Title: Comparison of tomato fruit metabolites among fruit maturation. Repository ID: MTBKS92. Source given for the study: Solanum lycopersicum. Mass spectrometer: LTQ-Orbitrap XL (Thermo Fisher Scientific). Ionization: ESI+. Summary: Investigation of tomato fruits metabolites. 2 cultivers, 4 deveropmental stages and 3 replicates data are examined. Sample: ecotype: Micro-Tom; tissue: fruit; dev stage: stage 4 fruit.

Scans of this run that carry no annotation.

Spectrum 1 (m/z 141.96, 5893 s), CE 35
m/z, Intensity
99.88, 1
112.04, 1
124.00, 1
131.94, 1
133.05, 1
141.65, 1000

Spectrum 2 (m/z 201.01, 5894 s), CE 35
m/z, Intensity
155.83, 269
172.88, 1000

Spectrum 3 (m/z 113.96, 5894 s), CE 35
m/z, Intensity
113.57, 1000

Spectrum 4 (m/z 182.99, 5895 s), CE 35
m/z, Intensity
161.86, 1000
176.98, 863

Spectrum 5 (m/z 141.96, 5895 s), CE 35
m/z, Intensity
112.86, 1
141.65, 1000

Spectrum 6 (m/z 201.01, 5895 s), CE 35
m/z, Intensity
140.89, 109
187.88, 255
199.01, 1000

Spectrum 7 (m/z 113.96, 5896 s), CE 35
m/z, Intensity
113.65, 1000

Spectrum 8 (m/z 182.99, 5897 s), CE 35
m/z, Intensity
182.50, 1000

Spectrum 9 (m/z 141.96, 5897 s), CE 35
m/z, Intensity
141.65, 1000

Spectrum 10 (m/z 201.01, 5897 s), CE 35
m/z, Intensity
159.00, 1000
159.82, 236
180.01, 300
194.89, 111

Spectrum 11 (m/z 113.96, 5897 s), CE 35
m/z, Intensity
113.58, 1000

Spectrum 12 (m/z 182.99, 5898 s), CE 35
m/z, Intensity
180.09, 1000

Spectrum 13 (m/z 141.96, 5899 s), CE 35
m/z, Intensity
141.65, 1000

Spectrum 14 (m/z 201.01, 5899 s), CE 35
m/z, Intensity
200.52, 1000

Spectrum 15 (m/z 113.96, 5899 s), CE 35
m/z, Intensity
113.69, 1000

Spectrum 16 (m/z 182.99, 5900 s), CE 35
m/z, Intensity
178.92, 1000

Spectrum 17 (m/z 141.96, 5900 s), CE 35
m/z, Intensity
112.95, 1
141.59, 1000

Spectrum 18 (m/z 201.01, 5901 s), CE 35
m/z, Intensity
137.89, 630
171.86, 1000
186.81, 937
191.77, 761
195.03, 537

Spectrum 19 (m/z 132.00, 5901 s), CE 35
m/z, Intensity
130.02, 1
131.68, 1000

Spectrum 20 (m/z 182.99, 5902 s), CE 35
m/z, Intensity
162.00, 1000

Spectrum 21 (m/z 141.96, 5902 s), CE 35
m/z, Intensity
141.62, 1000

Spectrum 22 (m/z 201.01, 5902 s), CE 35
m/z, Intensity
140.82, 118
155.81, 112
182.80, 1000
198.10, 199

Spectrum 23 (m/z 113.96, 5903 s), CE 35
m/z, Intensity
113.58, 1000

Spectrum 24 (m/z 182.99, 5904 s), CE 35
m/z, Intensity
182.49, 1000

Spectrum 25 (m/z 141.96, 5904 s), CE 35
m/z, Intensity
141.58, 1000

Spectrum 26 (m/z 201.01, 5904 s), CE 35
m/z, Intensity
172.83, 113
182.85, 1000
198.20, 586

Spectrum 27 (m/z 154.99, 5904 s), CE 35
m/z, Intensity
147.99, 988
152.08, 1000

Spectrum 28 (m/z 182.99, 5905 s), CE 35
m/z, Intensity
182.48, 1000

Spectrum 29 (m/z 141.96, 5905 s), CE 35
m/z, Intensity
141.66, 1000

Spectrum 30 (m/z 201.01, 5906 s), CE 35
m/z, Intensity
180.05, 957
182.78, 1000
186.11, 281

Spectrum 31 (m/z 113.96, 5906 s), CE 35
m/z, Intensity
100.11, 1
101.02, 1
111.93, 1
113.63, 1000

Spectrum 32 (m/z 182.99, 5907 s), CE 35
m/z, Intensity
182.45, 1000

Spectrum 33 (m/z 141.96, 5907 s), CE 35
m/z, Intensity
99.90, 1
141.66, 1000

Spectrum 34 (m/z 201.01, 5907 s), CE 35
m/z, Intensity
179.78, 1000

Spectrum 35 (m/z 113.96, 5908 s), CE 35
m/z, Intensity
98.86, 1
109.11, 1
113.62, 1000

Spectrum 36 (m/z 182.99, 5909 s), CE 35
m/z, Intensity
182.49, 1000

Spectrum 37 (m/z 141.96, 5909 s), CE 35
m/z, Intensity
141.61, 1000

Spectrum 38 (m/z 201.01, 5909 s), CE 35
m/z, Intensity
158.84, 242
159.86, 1000
164.90, 233
181.93, 246

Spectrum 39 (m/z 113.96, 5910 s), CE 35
m/z, Intensity
113.60, 1000

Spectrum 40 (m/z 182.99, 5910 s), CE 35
m/z, Intensity
164.98, 1000

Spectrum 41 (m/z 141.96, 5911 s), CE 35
m/z, Intensity
141.66, 1000

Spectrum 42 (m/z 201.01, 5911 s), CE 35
m/z, Intensity
182.96, 1000

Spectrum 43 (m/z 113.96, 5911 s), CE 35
m/z, Intensity
113.50, 1000

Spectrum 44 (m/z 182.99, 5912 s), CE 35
m/z, Intensity
182.47, 1000

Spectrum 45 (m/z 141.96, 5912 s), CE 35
m/z, Intensity
130.86, 1
141.68, 1000

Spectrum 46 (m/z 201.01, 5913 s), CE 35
m/z, Intensity
85.01, 637
159.01, 1000
198.09, 717

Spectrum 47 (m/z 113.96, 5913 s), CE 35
m/z, Intensity
113.64, 1000

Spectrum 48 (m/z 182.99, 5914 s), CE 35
m/z, Intensity
182.49, 1000

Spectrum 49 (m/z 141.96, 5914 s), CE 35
m/z, Intensity
111.91, 1
113.87, 1
141.71, 1000

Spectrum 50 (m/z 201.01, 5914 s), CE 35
m/z, Intensity
113.90, 151
176.81, 187
188.88, 1000

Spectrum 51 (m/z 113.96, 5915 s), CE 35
m/z, Intensity
111.98, 1
113.62, 1000

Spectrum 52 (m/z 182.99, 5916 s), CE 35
m/z, Intensity
182.48, 1000

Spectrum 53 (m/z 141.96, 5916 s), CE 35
m/z, Intensity
130.83, 1
141.62, 1000

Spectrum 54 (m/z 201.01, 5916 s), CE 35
m/z, Intensity
168.98, 147
176.82, 164
180.17, 1000
187.86, 326

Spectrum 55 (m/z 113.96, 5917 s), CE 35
m/z, Intensity
113.52, 1000
114.45, 13

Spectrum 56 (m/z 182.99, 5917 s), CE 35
m/z, Intensity
154.86, 1000
165.06, 248

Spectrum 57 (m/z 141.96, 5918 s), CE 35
m/z, Intensity
132.91, 1
141.60, 1000

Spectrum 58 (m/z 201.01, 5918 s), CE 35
m/z, Intensity
124.94, 333
162.87, 1000

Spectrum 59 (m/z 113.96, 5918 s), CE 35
m/z, Intensity
113.63, 1000

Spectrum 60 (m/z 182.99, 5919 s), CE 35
m/z, Intensity
158.82, 1000
